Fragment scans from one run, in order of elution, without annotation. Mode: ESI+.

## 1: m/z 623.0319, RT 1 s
289.930 57
291.925 42
331.942 114
351.948 80
352.932 39
353.945 54
393.961 214
413.968 127
415.966 126
455.981 157
457.979 48
475.990 217
477.983 361
478.980 46
540.003 876
541.003 74
558.015 256
559.016 42
623.032 999

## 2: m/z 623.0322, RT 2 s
269.922 41
289.930 42
331.942 124
351.949 57
353.949 43
393.962 207
413.970 146
415.967 120
455.983 207
475.989 166
477.985 395
478.977 45
540.003 953
541.005 91
558.016 276
623.032 999

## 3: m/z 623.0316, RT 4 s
289.928 62
291.926 41
329.948 43
331.942 84
351.949 62
393.960 166
395.954 40
413.969 99
415.967 103
455.981 143
457.978 44
475.990 169
477.985 287
540.004 788
541.004 71
558.014 285
623.032 999

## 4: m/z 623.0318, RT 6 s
289.930 60
331.944 89
351.950 65
353.945 44
373.955 52
393.962 147
413.970 113
415.965 100
455.980 162
457.977 45
475.990 191
477.984 325
540.003 843
541.008 93
558.015 233
623.033 999

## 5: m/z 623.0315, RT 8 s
289.929 50
290.914 51
331.941 98
351.951 94
353.947 47
393.962 149
413.970 107
415.966 123
455.982 147
457.980 58
475.989 189
477.985 308
540.002 819
541.008 70
558.015 275
623.031 999

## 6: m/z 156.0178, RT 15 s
81.014 93
82.021 261
83.029 441
93.015 479
95.032 108
110.043 999

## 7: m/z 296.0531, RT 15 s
71.040 41
86.066 218
94.900 122
104.079 999
105.082 69
204.852 54
236.976 282
296.053 103

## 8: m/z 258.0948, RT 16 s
86.066 227
98.955 109
104.079 703
124.974 999
166.041 132
184.053 608
258.094 58

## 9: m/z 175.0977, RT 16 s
70.033 999
71.017 70
71.033 40
116.043 147
130.072 264

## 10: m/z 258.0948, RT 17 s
86.066 235
98.955 153
104.079 670
124.013 59
124.974 999
166.041 134
184.053 548
258.095 54

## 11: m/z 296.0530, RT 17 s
72.048 49
86.066 223
104.079 999
105.082 58
116.043 47
166.052 54
236.976 319
296.053 125

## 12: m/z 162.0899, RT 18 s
84.015 143
84.998 442
100.046 43
102.063 784
103.010 542
103.065 36
162.090 999

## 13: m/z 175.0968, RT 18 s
70.033 999
71.037 61
114.027 300
116.043 98
130.072 144

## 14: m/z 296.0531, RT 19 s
71.039 56
72.049 214
84.013 63
84.998 47
86.066 372
104.079 999
105.082 75
116.043 90
118.060 305
130.024 150
147.052 42
152.030 45
166.050 126
194.025 67
212.039 46
213.069 54
236.975 202
296.050 87

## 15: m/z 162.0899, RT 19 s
69.001 40
84.014 129
84.998 481
85.033 40
98.032 44
99.015 38
102.027 37
102.063 861
103.010 598
103.066 83
162.090 999

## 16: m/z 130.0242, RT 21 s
70.032 248
82.034 73
84.014 999
84.050 648

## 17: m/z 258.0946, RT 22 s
84.014 108
84.050 287
86.066 294
98.955 157
104.079 730
112.022 103
124.014 148
124.974 999
130.024 185
166.040 123
170.060 52
184.053 554
195.092 107
204.084 83
213.104 67
258.092 52

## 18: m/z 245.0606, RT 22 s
72.049 64
82.035 165
84.013 65
84.998 104
86.065 99
94.994 42
95.979 95
112.023 235
113.007 999
128.045 501
129.049 49
180.081 109

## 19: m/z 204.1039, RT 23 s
70.032 78
72.049 53
82.035 123
84.014 58
84.050 113
84.998 999
91.024 63
110.042 92
120.053 48
128.045 178
138.033 62
158.105 65

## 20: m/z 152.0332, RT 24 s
107.008 71
110.007 311
128.021 47
135.005 999
136.009 57
152.033 213

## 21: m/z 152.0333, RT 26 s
79.022 54
91.024 43
92.979 49
107.009 60
108.016 170
109.023 76
110.007 340
128.020 58
134.034 54
135.005 999
135.044 48
136.007 50
150.069 331
152.033 232

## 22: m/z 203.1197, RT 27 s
69.037 69
70.033 66
72.047 62
82.034 182
84.051 339
86.066 940
88.081 98
91.024 76
93.039 64
98.068 74
98.944 58
105.043 117
110.031 56
114.064 63
120.052 123
121.056 59
124.048 347
125.050 80
142.062 999
158.093 137
162.032 57
167.010 120

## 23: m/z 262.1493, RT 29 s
72.049 44
84.014 92
84.049 79
84.997 999
86.066 261
88.083 45
103.009 171
105.042 45
110.043 84
126.030 46
129.051 66
129.075 85
144.077 118
145.025 73
159.040 56
175.095 52
200.107 275
202.068 63
203.072 84
204.083 334
205.086 54
262.149 360

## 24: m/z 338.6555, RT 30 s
70.032 85
86.065 261
101.043 157
110.044 366
116.043 88
136.057 77
142.098 169
143.094 133
158.070 359
166.037 225
169.113 85
173.068 100
175.098 255
181.086 247
185.034 89
187.123 999
192.057 102
203.047 81
209.085 262
215.097 190
232.123 794
269.147 93

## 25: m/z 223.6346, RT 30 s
70.032 69
72.048 229
84.050 770
100.994 135
110.980 49
122.981 48
128.996 57
129.076 999
138.103 79
138.978 150
143.010 330
148.089 72
152.083 51
161.089 49
167.135 53
179.062 52
179.095 87
181.077 86
183.130 221
189.083 64
207.097 66
210.140 63

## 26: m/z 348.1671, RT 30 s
72.049 377
84.014 238
84.049 290
86.067 999
101.043 193
102.026 338
120.054 282
129.077 369
130.026 257
133.037 129
142.099 254
147.052 468
148.036 760
171.128 146
173.107 962
180.047 181
187.124 967
189.066 196
201.106 152
213.104 160
217.064 374
235.075 538

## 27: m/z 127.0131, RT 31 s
70.980 97
83.990 363
111.988 999
112.992 94
127.013 321

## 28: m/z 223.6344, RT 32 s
72.048 101
84.050 592
85.053 115
86.066 85
100.047 220
100.995 93
103.027 109
105.042 474
110.042 82
120.054 203
124.012 95
127.013 720
128.992 74
129.076 999
130.078 77
135.068 82
148.089 95
161.085 111
175.095 90
181.080 121
183.129 107
207.096 121

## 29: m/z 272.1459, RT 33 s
70.033 849
84.012 109
84.048 89
86.065 53
98.031 50
100.048 70
110.042 113
112.011 54
121.998 313
127.062 107
129.075 84
130.071 50
140.010 656
141.079 351
144.041 277
155.056 51
160.052 73
169.078 80
183.049 55
199.060 50
201.105 999
202.109 112

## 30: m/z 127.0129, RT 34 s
83.991 419
84.994 45
111.988 999
112.992 51
127.014 283

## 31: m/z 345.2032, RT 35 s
70.033 314
72.048 354
86.066 999
100.048 120
110.044 129
130.026 137
133.035 528
141.076 121
142.063 100
143.093 116
144.042 170
147.052 135
155.094 108
156.077 123
173.108 375
181.075 156
183.091 160
185.143 649
187.124 310
201.103 318
229.111 150
246.125 129

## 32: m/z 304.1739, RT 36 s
70.032 123
74.027 168
84.013 198
84.051 130
86.066 999
87.069 100
101.041 89
110.043 106
116.046 116
120.039 151
124.086 137
129.076 255
130.024 193
142.098 234
143.097 125
157.112 220
171.090 119
173.071 165
187.123 862
201.103 389
203.119 152
215.119 123

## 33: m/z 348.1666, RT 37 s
72.049 236
84.012 118
84.049 157
86.066 999
110.049 115
116.044 108
120.054 97
129.076 378
130.023 119
130.077 123
144.041 392
155.093 195
156.078 131
159.090 216
162.052 274
173.109 249
183.092 162
185.145 243
186.149 111
201.102 226
233.097 99
249.091 203

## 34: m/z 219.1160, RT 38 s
60.011 60
79.026 47
86.065 999
105.041 301
110.043 89
120.056 42
122.072 50
130.039 91
132.019 117
132.077 457
141.033 41
142.987 53
158.039 110
173.106 162

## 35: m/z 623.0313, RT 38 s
125.966 41
289.932 45
329.948 40
331.942 75
351.948 73
353.941 51
393.963 175
413.969 116
415.964 109
455.983 141
457.976 52
475.989 143
477.984 306
540.004 806
541.008 97
558.015 263
623.031 999

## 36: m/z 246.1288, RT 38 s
69.996 48
70.032 50
84.050 212
85.008 68
86.066 188
87.026 67
88.083 50
97.994 112
109.037 45
109.996 522
110.041 51
113.079 540
124.012 116
138.067 50
141.078 999
142.079 69
155.094 85
166.065 481
181.075 98
187.090 66
212.070 77

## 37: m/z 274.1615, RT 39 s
69.037 54
70.032 59
84.049 80
86.066 999
110.045 125
112.059 54
116.044 50
121.999 49
128.044 85
129.076 134
132.079 49
133.050 41
136.051 53
147.059 47
155.067 49
157.111 386
161.070 94
175.097 70
185.107 67
202.096 43
219.003 50
224.085 43

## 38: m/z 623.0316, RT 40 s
289.929 71
331.942 116
351.950 61
353.948 40
393.963 191
413.970 114
415.965 137
455.981 150
457.976 51
475.990 170
477.984 362
540.003 917
541.007 82
558.015 295
623.032 999

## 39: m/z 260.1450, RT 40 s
83.029 355
84.014 999
84.051 61
85.019 65
86.066 674
90.024 47
100.047 72
101.042 56
104.080 91
110.042 70
120.056 52
124.974 168
127.025 60
129.040 104
129.076 137
132.076 298
143.094 96
196.125 128
197.109 289
242.064 81
242.134 294
243.130 60

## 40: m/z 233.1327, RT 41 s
74.028 999
84.014 102
84.051 64
84.998 908
86.002 48
86.066 774
103.025 57
105.039 42
110.042 82
120.054 246
126.099 50
132.076 493
136.052 47
142.098 89
144.077 92
169.112 112
173.060 82
187.124 223
215.117 41
233.136 43

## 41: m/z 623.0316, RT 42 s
269.922 42
289.931 74
331.942 101
351.949 72
393.962 174
413.970 125
415.965 113
455.983 156
457.977 49
475.990 187
477.985 356
540.003 915
541.007 77
558.015 281
559.015 41
623.031 999

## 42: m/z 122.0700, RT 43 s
77.007 555
78.010 42
79.023 376
95.020 203
103.026 733
104.030 88
105.017 349
105.042 999
106.045 141

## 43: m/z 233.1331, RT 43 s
74.028 137
84.050 50
84.998 999
86.001 65
86.066 270
87.003 43
105.041 110
110.042 56
129.051 40
132.076 110
144.077 97
173.058 72
187.124 41

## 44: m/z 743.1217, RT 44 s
105.042 162
122.070 138
622.029 999
623.032 157

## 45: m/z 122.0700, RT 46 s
77.007 553
79.023 423
95.020 210
103.026 670
104.030 77
105.017 373
105.042 999
106.045 138

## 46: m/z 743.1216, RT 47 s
105.042 145
122.070 157
622.029 999
623.031 154

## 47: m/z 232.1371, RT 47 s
74.029 70
79.023 127
82.981 49
84.998 999
86.066 123
91.025 129
93.039 127
105.041 82
107.021 59
107.058 133
109.037 58
115.026 102
117.043 122
124.998 83
133.039 99
135.057 186
144.080 94
145.042 50
160.055 49
163.053 69
173.055 49
232.135 68

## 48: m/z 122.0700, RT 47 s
77.007 559
79.023 431
95.019 189
103.026 647
104.029 77
105.017 396
105.042 999
106.045 120

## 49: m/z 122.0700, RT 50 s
77.007 669
78.010 51
79.023 476
80.028 46
95.019 295
103.025 849
104.030 132
105.016 480
105.041 999
106.044 147

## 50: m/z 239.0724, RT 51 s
79.020 63
81.042 72
82.981 62
84.049 51
86.065 80
91.024 70
95.031 80
103.028 137
105.019 56
105.042 999
106.046 57
108.051 64
110.044 67
120.055 181
130.975 55
136.085 100
149.045 57
180.079 59
190.065 147
194.096 54
223.089 137
239.071 134

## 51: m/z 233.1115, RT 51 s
137.035 41
164.048 999
165.052 77
176.049 50
190.067 104
204.083 96
233.111 808

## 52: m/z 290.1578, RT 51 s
72.049 305
74.029 413
84.051 121
86.029 264
86.066 557
96.014 123
105.042 196
110.044 442
113.043 285
114.062 100
120.057 164
129.078 129
131.056 999
132.076 470
141.042 170
156.053 258
158.095 102
159.056 178
159.090 402
160.093 114
169.113 110
233.133 117

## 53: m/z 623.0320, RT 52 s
269.923 45
289.929 48
331.943 83
351.949 65
393.962 189
413.969 124
415.965 109
455.981 142
457.977 43
475.989 202
477.983 292
478.990 41
540.003 835
541.005 89
558.012 239
623.032 999

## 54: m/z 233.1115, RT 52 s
164.048 999
165.052 74
176.049 43
190.066 106
204.083 100
233.111 689

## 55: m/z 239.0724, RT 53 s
84.048 46
93.034 42
103.025 145
105.042 999
106.044 69
110.043 102
120.054 55
162.069 75
190.067 45
195.094 67
223.089 47

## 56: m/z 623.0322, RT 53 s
289.930 50
331.942 66
351.949 44
373.955 39
393.962 168
395.958 40
413.970 108
415.965 94
455.982 126
457.977 42
475.989 151
477.985 307
540.003 829
541.004 100
558.015 235
623.031 999

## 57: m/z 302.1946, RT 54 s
70.034 63
72.049 265
84.050 48
86.066 999
87.070 49
116.043 40
128.081 60
129.077 90
159.090 138
173.107 103
185.144 375
187.087 126
189.103 207

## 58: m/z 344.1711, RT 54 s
70.033 208
84.050 144
86.066 139
116.045 80
129.077 186
183.092 45
183.126 46
231.080 999
232.084 87

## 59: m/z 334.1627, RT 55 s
70.032 95
72.049 202
86.066 846
102.029 89
110.044 363
143.094 265
144.040 140
148.037 68
156.054 999
157.058 85
157.074 66
162.054 172
185.145 508
186.146 65
199.162 222
201.104 207
213.141 94
225.078 83
228.080 80
233.113 82
253.078 165
271.090 210

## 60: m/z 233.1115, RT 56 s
70.032 41
72.049 49
105.042 53
164.048 999
165.051 79
176.049 58
190.066 100
204.083 107
233.111 682

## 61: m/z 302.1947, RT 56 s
70.033 155
72.049 297
84.015 69
84.050 72
86.066 999
87.070 51
101.038 66
116.044 416
117.045 52
120.053 58
128.082 44
129.078 70
145.073 69
156.053 64
157.113 42
159.089 127
185.143 356
187.087 576
188.090 49
189.100 86
203.117 42
245.112 56

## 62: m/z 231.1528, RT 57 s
70.033 88
72.049 50
81.040 43
84.051 93
86.066 244
91.024 57
105.042 108
106.044 46
115.026 49
116.044 146
130.044 44
133.040 50
137.034 73
138.065 46
161.036 57
164.048 999
190.066 130
204.084 122

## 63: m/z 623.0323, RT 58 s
269.922 37
331.945 89
333.938 40
351.949 80
393.962 152
413.972 57
415.966 103
455.983 139
457.979 57
475.988 153
477.983 286
540.004 850
541.003 102
558.015 266
623.031 999

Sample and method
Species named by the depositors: Several mushrooms species
Mass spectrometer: impact HD
Run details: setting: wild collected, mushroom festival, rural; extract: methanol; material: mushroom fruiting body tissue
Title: Mount Pisgah Mushrooms 2019 Samples
